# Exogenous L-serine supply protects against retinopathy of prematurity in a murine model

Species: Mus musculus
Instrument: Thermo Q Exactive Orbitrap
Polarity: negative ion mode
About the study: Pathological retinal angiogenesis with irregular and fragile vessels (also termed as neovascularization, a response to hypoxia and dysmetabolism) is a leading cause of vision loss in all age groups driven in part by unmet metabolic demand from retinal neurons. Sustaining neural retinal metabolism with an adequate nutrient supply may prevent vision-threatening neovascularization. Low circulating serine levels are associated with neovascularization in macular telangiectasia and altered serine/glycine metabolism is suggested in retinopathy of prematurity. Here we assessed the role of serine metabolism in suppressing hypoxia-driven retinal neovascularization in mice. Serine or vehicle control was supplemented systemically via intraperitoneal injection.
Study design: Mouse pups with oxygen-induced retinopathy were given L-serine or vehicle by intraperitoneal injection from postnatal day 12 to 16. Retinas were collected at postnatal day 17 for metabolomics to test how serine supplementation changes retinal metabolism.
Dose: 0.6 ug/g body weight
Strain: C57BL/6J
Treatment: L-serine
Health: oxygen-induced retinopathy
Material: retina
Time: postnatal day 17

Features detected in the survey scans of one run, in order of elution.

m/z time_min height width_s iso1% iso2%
173.0940 7.35 5.8e4 13 - -
160.0613 7.35 2.4e4 9 - -
156.0737 7.35 2.4e4 17 - -
198.8635 7.35 1.3e4 25 - -
179.0922 7.35 1.3e4 19 - -
112.0390 7.35 1.2e4 67 - -
253.0487 7.37 4.6e4 15 - -
348.0629 7.37 3.1e4 15 - -
351.1316 7.37 1.9e4 14 - -
196.0270 7.37 1.2e4 21 - -
204.0627 7.39 1.4e4 13 - -
139.0055 7.41 2.1e4 26 - -
144.0286 7.43 8.2e4 5 - -
176.0548 7.43 4.5e4 15 - -
300.0382 7.45 7.7e4 14 8 -
194.8671 7.45 6.3e4 32 - -
132.8663 7.45 2.4e4 17 - -
127.8958 7.45 1.4e4 38 - -
177.0392 7.47 4.1e4 8 - -
233.9228 7.47 1.3e4 17 - -
232.9233 7.49 8.7e4 19 - -
122.9743 7.49 5.1e4 46 - -
123.9006 7.51 9.5e4 39 - -
144.0287 7.51 9.5e4 12 - -
196.8653 7.51 5.7e4 32 - -
173.9559 7.51 5.2e4 19 - -
107.9327 7.51 4.4e4 29 - -
194.9383 7.51 3.8e4 10 - -
174.9532 7.51 3.6e4 15 - -
214.8314 7.51 2.1e4 19 - -
205.8311 7.51 2.0e4 17 - -
156.9426 7.51 1.9e4 23 - -
192.0320 7.51 1.9e4 15 - -
310.9008 7.51 1.7e4 11 - -
411.1253 7.51 1.6e4 17 - -
499.1476 7.51 1.3e4 10 - -
134.9715 7.51 1.2e4 12 - -
126.0182 7.54 5.3e4 14 - -
116.0339 7.54 4.1e4 12 - -
203.8329 7.54 2.1e4 19 - -
140.9848 7.54 2.1e4 48 - -
100.9843 7.54 1.2e4 27 - -
117.0192 7.58 2.8e4 8 - -
150.0157 7.58 1.6e4 16 - -
301.9993 7.60 9.1e4 8 - -
226.0819 7.60 3.6e4 15 - -
215.8362 7.60 3.0e4 94 - -
216.9414 7.60 1.7e4 9 - -
386.1192 7.63 5.5e4 16 - -
91.0388 7.63 5.5e4 11 - -
125.8988 7.63 3.4e4 42 - -
558.1377 7.63 2.6e4 14 - -
125.8975 7.63 2.1e4 93 - -
69.0081 7.63 2.0e4 17 - -
195.9675 7.63 2.0e4 26 - -
396.0893 7.63 1.6e4 12 - -
217.8345 7.63 1.6e4 40 - -
246.0983 7.63 1.4e4 11 - -
226.0720 7.63 1.3e4 33 - -
253.0830 7.63 1.3e4 35 - -
206.0670 7.63 1.2e4 8 - -
311.0365 7.63 1.2e4 32 - -
175.0973 7.63 1.2e4 7 - -
132.0188 7.63 1.2e4 54 - -
121.0029 7.63 1.2e4 32 - -
149.0453 7.65 8.0e4 25 - -
86.0235 7.65 2.5e4 56 - -
188.0927 7.65 2.5e4 16 - -
200.0563 7.65 2.5e4 21 - -
170.0457 7.65 2.4e4 17 - -
154.9410 7.65 2.0e4 18 - -
129.0309 7.65 1.8e4 14 - -
74.0234 7.65 1.7e4 15 - -
137.0261 7.65 1.7e4 88 - -
164.0644 7.65 1.7e4 46 - -
825.2155 7.65 1.7e4 20 - -
543.1385 7.65 1.5e4 21 - -
150.0293 7.65 1.4e4 34 - -
215.1037 7.65 1.4e4 13 - -
84.0442 7.65 1.3e4 43 - -
684.1406 7.65 1.3e4 5 - -
89.0133 7.67 4.9e4 14 - -
135.0589 7.67 4.4e4 17 - -
106.0599 7.67 3.8e4 7 - -
159.0297 7.67 2.5e4 9 - -
107.0150 7.67 2.2e4 16 - -
298.0226 7.67 2.0e4 14 - -
188.0815 7.67 1.8e4 5 - -
121.0586 7.67 1.8e4 9 - -
119.0348 7.67 1.7e4 12 - -
176.0563 7.67 1.7e4 56 - -
151.0497 7.67 1.7e4 33 - -
240.0991 7.67 1.5e4 33 - -
170.9953 7.67 1.5e4 8 - -
232.0826 7.67 1.5e4 34 - -
157.3091 7.67 1.5e4 10 - -
412.1095 7.67 1.4e4 8 - -
87.2979 7.67 1.4e4 19 - -
186.0658 7.67 1.4e4 9 - -
84.0271 7.67 1.4e4 51 - -
212.0565 7.67 1.3e4 15 - -
106.0476 7.67 1.3e4 16 - -
108.0440 7.67 1.3e4 18 - -
265.1470 7.69 3.5e4 7 - -
135.0661 7.69 2.8e4 20 - -
323.0297 7.69 2.1e4 20 - -
93.0274 7.69 2.1e4 14 - -
154.0858 7.69 1.9e4 17 - -
100.6792 7.69 1.6e4 19 - -
268.2756 7.69 1.5e4 12 - -
96.0316 7.69 1.2e4 24 - -
135.0010 7.72 7.8e4 14 - -
330.0678 7.72 5.4e4 13 - -
134.0212 7.72 3.3e4 7 - -
84.6971 7.72 2.7e4 9 - -
112.9865 7.72 2.4e4 9 - -
84.0078 7.72 2.3e4 17 - -
157.3112 7.72 1.7e4 18 - -
129.0120 7.72 1.7e4 14 - -
906.1051 7.72 1.7e4 19 - -
88.8885 7.72 1.2e4 9 - -
803.2335 7.74 1.1e5 14 40 -
557.1349 7.74 9.0e4 22 - -
305.0281 7.74 4.7e4 15 - -
237.0537 7.74 2.6e4 38 - -
78.3831 7.74 2.4e4 20 - -
69.9159 7.74 2.2e4 12 - -
134.0400 7.74 2.1e4 12 - -
629.2419 7.74 2.1e4 16 - -
115.5752 7.74 1.8e4 14 - -
326.0750 7.74 1.5e4 7 - -
78.3843 7.74 1.5e4 16 - -
124.9866 7.74 1.4e4 19 - -
149.0535 7.74 1.3e4 45 - -
69.8903 7.74 1.1e4 13 - -
136.0268 7.76 9.1e4 14 - -
68.0129 7.76 6.0e4 14 - -
128.0597 7.76 4.6e4 17 - -
573.1092 7.76 3.3e4 5 - -
78.9656 7.76 3.2e4 12 - -
103.0135 7.76 3.1e4 13 - -
78.3837 7.76 2.8e4 20 - -
88.4879 7.76 2.2e4 9 - -
441.0884 7.76 2.1e4 8 - -
115.5757 7.76 1.8e4 16 - -
279.2316 7.76 1.6e4 23 - -
353.9521 7.76 1.6e4 11 - -
226.5286 7.76 1.2e4 20 - -
110.0233 7.76 1.1e4 52 - -
349.9996 7.78 4.8e4 12 - -
120.0151 7.78 4.4e4 109 - -
177.0400 7.78 3.5e4 13 - -
134.0214 7.78 2.7e4 11 - -
221.9526 7.78 2.3e4 10 - -
353.9473 7.78 2.2e4 12 - -
67.0288 7.78 2.2e4 9 - -
84.6972 7.78 2.2e4 24 - -
84.0190 7.78 2.1e4 48 - -
201.1118 7.78 2.1e4 20 - -
462.2976 7.78 2.0e4 14 - -
69.9164 7.78 1.8e4 12 - -
231.0976 7.78 1.7e4 22 - -
279.6629 7.78 1.6e4 14 - -
827.8418 7.78 1.6e4 8 - -
265.8765 7.78 1.5e4 12 - -
69.8899 7.78 1.3e4 16 - -
150.9964 7.78 1.3e4 56 - -
78.7866 7.78 1.2e4 10 - -
91.7175 7.78 1.2e4 12 - -
226.7595 7.80 5.8e4 13 - -
84.6977 7.80 2.3e4 9 - -
351.0544 7.80 2.1e4 13 - -
88.4874 7.80 1.8e4 20 - -
341.1943 7.80 1.7e4 16 - -
78.9050 7.80 1.3e4 12 - -
119.0335 7.82 1.0e5 16 - -
142.9157 7.82 6.8e4 12 - -
140.9178 7.84 6.1e4 12 - -
303.6799 7.84 5.6e4 6 - -
301.6818 7.84 3.9e4 6 - -
305.6779 7.84 3.2e4 5 - -
290.9529 7.84 2.4e4 9 - -
269.2475 7.84 2.0e4 16 - -
69.9164 7.84 1.7e4 12 - -
245.0113 7.84 1.6e4 14 - -
100.6801 7.84 1.6e4 21 - -
72.9918 7.84 1.3e4 12 - -
258.7811 7.86 5.0e4 14 - -
260.7790 7.86 2.8e4 15 - -
165.0766 7.86 2.8e4 39 - -
256.7832 7.86 2.8e4 9 - -
271.9588 7.86 2.4e4 14 - -
269.9605 7.86 2.3e4 13 - -
254.9321 7.86 2.1e4 13 - -
288.9551 7.86 2.1e4 9 - -
133.9981 7.86 2.0e4 17 - -
254.8806 7.86 1.8e4 11 - -
85.9983 7.86 1.6e4 43 - -
311.6964 7.86 1.5e4 7 - -
160.0694 7.86 1.2e4 30 - -
252.9341 7.88 2.4e4 15 - -
252.8828 7.88 1.7e4 16 - -
121.0280 7.91 2.6e4 32 - -
338.0717 7.93 6.2e4 16 14 -
249.7807 7.93 2.5e4 10 - -
254.0327 7.93 2.0e4 17 - -
115.0022 7.93 1.6e4 21 - -
102.0183 7.93 1.3e4 14 - -
117.0192 7.96 2.9e4 17 - -
112.9865 7.96 2.8e4 10 - -
347.0243 7.96 1.9e4 10 - -
251.7789 7.96 1.6e4 11 - -
107.0152 7.96 1.6e4 17 - -
152.0007 7.96 1.2e4 15 - -
190.0342 7.98 2.1e4 39 - -
107.0548 7.98 1.8e4 52 - -
106.0597 8.00 3.6e4 22 - -
236.0034 8.00 2.6e4 24 - -
178.8139 8.00 2.1e4 26 - -
94.9963 8.00 2.0e4 8 - -
503.1939 8.00 1.6e4 22 - -
273.0273 8.00 1.4e4 13 - -
107.0553 8.00 1.3e4 8 - -
106.0202 8.02 4.3e4 13 - -
250.0708 8.02 3.2e4 8 - -
117.0192 8.02 2.8e4 13 - -
150.9918 8.02 2.1e4 10 - -
94.9627 8.02 2.1e4 16 - -
130.0595 8.02 2.1e4 8 - -
517.2098 8.02 1.7e4 26 - -
83.0125 8.02 1.3e4 22 - -
127.0749 8.04 3.4e4 18 - -
195.9675 8.04 1.7e4 31 - -
136.0996 8.04 1.5e4 14 - -
269.1145 8.04 1.4e4 6 - -
294.8709 8.04 1.2e4 14 - -
116.0339 8.07 2.9e4 16 - -
176.8158 8.07 2.0e4 26 - -
74.0235 8.07 1.8e4 16 - -
152.0216 8.09 2.9e4 14 - -
94.9959 8.09 2.3e4 52 - -
304.0513 8.09 1.5e4 17 - -
388.1348 8.09 1.5e4 14 - -
150.0168 8.09 1.4e4 11 - -
203.0657 8.11 3.5e4 15 - -
225.0425 8.11 2.6e4 11 - -
237.0391 8.11 1.6e4 17 - -
379.0982 8.11 1.5e4 13 - -
121.0280 8.13 3.3e4 13 - -
125.0706 8.13 1.4e4 39 - -
364.9801 8.13 1.3e4 10 - -
94.0398 8.13 1.2e4 32 - -
149.0438 8.15 7.8e4 17 - -
158.0344 8.15 1.2e4 48 - -
75.0075 8.17 5.9e4 18 - -
192.0321 8.17 1.9e4 24 - -
154.9410 8.17 1.5e4 34 - -
151.0607 8.17 1.3e4 5 - -
251.1038 8.19 1.2e4 49 - -
194.9383 8.21 2.7e4 13 - -
174.9532 8.24 2.6e4 33 - -
73.0282 8.24 1.9e4 18 - -
156.9427 8.24 1.3e4 20 - -
78.9578 8.24 1.3e4 18 - -
173.9560 8.26 3.8e4 34 16 -
117.0192 8.26 2.8e4 20 - -
151.0610 8.26 1.4e4 56 - -
265.1467 8.26 1.4e4 58 - -
292.8903 8.26 1.4e4 15 - -
178.9822 8.26 1.2e4 38 - -
196.9928 8.28 6.9e4 41 - -
106.0196 8.28 3.8e4 15 - -
784.1479 8.28 2.5e4 13 31 -
94.9622 8.28 2.2e4 24 - -
166.9822 8.30 6.8e4 53 - -
293.1131 8.30 4.7e4 8 - -
196.0713 8.30 3.7e4 9 - -
155.9454 8.30 2.0e4 24 - -
206.0291 8.30 1.2e4 29 - -
224.0550 8.32 1.1e4 8 - -
94.9962 8.35 2.2e4 23 - -
203.8329 8.35 2.0e4 28 - -
107.0552 8.35 1.2e4 39 - -
107.0152 8.35 1.2e4 23 - -
205.8310 8.37 1.7e4 26 - -
132.8663 8.37 1.1e4 18 - -
225.0631 8.40 8.6e4 15 13 -
225.0537 8.40 6.3e4 23 - -
107.9327 8.40 5.0e4 41 - -
204.0784 8.40 1.6e4 15 - -
194.8671 8.42 6.7e4 40 - -
142.0647 8.42 3.5e4 13 - -
94.9627 8.42 2.0e4 18 - -
259.1287 8.44 8.2e4 9 10 -
160.0599 8.44 7.1e4 12 - -
196.8653 8.44 5.7e4 40 - -
377.0468 8.44 5.1e4 15 - -
429.1530 8.44 4.4e4 11 23 -
116.9271 8.44 2.8e4 55 - -
198.8635 8.44 1.4e4 41 - -
334.0255 8.46 3.2e4 16 - -
216.0976 8.46 2.3e4 9 - -
241.0371 8.46 2.2e4 19 - -
352.0871 8.46 1.4e4 14 - -
362.9168 8.46 1.2e4 13 - -
337.0464 8.46 1.2e4 8 - -
376.1126 8.49 1.7e4 9 - -
124.0059 8.51 5.0e4 20 - -
82.9597 8.51 1.9e4 16 - -
284.9396 8.53 1.7e4 16 - -
195.0430 8.55 7.4e4 16 - -
153.0289 8.55 3.8e4 15 - -
203.8675 8.55 2.2e4 26 - -
150.0070 8.55 1.7e4 14 - -
586.0941 8.55 1.4e4 11 - -
196.0401 8.55 1.2e4 9 - -
165.0389 8.57 4.6e4 16 - -
155.0446 8.57 2.7e4 9 - -
303.0015 8.57 2.5e4 15 - -
151.0376 8.57 2.3e4 15 - -
205.8657 8.57 1.8e4 46 - -
355.0440 8.57 1.4e4 12 - -
112.9702 8.57 1.3e4 15 - -
217.8344 8.57 1.3e4 47 - -
187.0960 8.59 7.1e4 11 8 -
323.0722 8.59 2.1e4 10 - -
340.0693 8.59 1.8e4 6 - -
345.0217 8.59 1.5e4 6 - -
182.0478 8.59 1.4e4 12 - -
172.0225 8.62 5.2e4 14 - -
166.0164 8.62 3.4e4 11 - -
150.0737 8.62 1.6e4 14 - -
117.0192 8.62 1.4e4 10 - -
105.0179 8.64 8.8e4 8 - -
322.0077 8.64 8.5e4 10 - -
115.0023 8.64 3.8e4 18 - -
321.0738 8.64 1.9e4 10 - -
328.0215 8.64 1.8e4 10 - -
100.0391 8.64 1.6e4 16 - -
212.8333 8.66 4.9e4 8 - -
283.0671 8.66 4.7e4 8 - -
214.8314 8.66 4.3e4 7 - -
194.9043 8.66 1.8e4 49 - -
240.0534 8.66 1.8e4 10 - -
109.9406 8.66 1.7e4 18 - -
184.9364 8.66 1.4e4 16 - -
216.8289 8.66 1.4e4 8 - -
139.9366 8.66 1.2e4 22 - -
221.7992 8.69 3.0e4 8 - -
223.7970 8.69 2.7e4 8 - -
225.7944 8.69 1.7e4 10 - -
127.8959 8.71 6.1e4 12 - -
206.0009 8.71 1.7e4 7 - -
335.0483 8.73 8.0e4 7 - -
166.0117 8.73 2.6e4 10 - -
224.9784 8.73 1.2e4 7 - -
168.0166 8.76 2.2e4 8 - -
259.1287 8.76 1.7e4 22 - -
222.0428 8.76 1.7e4 10 - -
122.0709 8.76 1.4e4 15 - -
259.0034 8.83 3.0e4 12 - -
278.0537 8.85 9.9e4 12 10 32
189.0389 8.85 2.6e4 8 - -
112.9866 8.85 2.3e4 18 - -
180.0321 8.85 1.3e4 11 - -
111.0074 8.87 9.1e4 29 - -
226.0110 8.87 5.8e4 23 - -
135.0565 8.87 4.8e4 6 - -
173.8275 8.87 3.5e4 19 - -
293.0273 8.87 2.4e4 18 - -
221.0293 8.87 1.4e4 32 - -
103.0023 8.90 8.0e4 11 - -
126.9035 8.90 6.3e4 117 - -
132.0288 8.90 5.0e4 10 - -
106.0598 8.90 1.9e4 14 - -
376.1172 8.90 1.8e4 10 - -
290.0870 8.90 1.3e4 7 - -
157.0602 8.90 1.2e4 10 - -
75.0075 8.92 8.7e4 8 - -
117.0179 8.92 2.5e4 12 - -
194.9951 8.92 1.8e4 11 - -
119.0335 8.92 1.8e4 10 - -
150.8851 8.92 1.5e4 15 - -
239.0022 8.94 1.1e5 8 - -
144.8682 8.94 4.6e4 10 - -
146.8652 8.94 4.4e4 10 - -
185.0110 8.94 3.4e4 7 - -
316.9797 8.94 2.7e4 9 - -
159.0759 8.94 2.5e4 7 - -
222.9666 8.94 2.4e4 12 - -
238.0059 8.94 2.3e4 11 - -
228.0080 8.94 2.0e4 22 - -
152.8822 8.94 1.8e4 14 - -
243.0262 8.94 1.7e4 12 - -
110.8976 8.94 1.5e4 12 - -
330.9175 8.96 9.7e4 7 - -
258.9198 8.96 9.7e4 7 - -
312.9069 8.96 8.9e4 7 19 32
195.0495 8.96 8.2e4 14 - -
209.9328 8.96 7.9e4 14 16 36
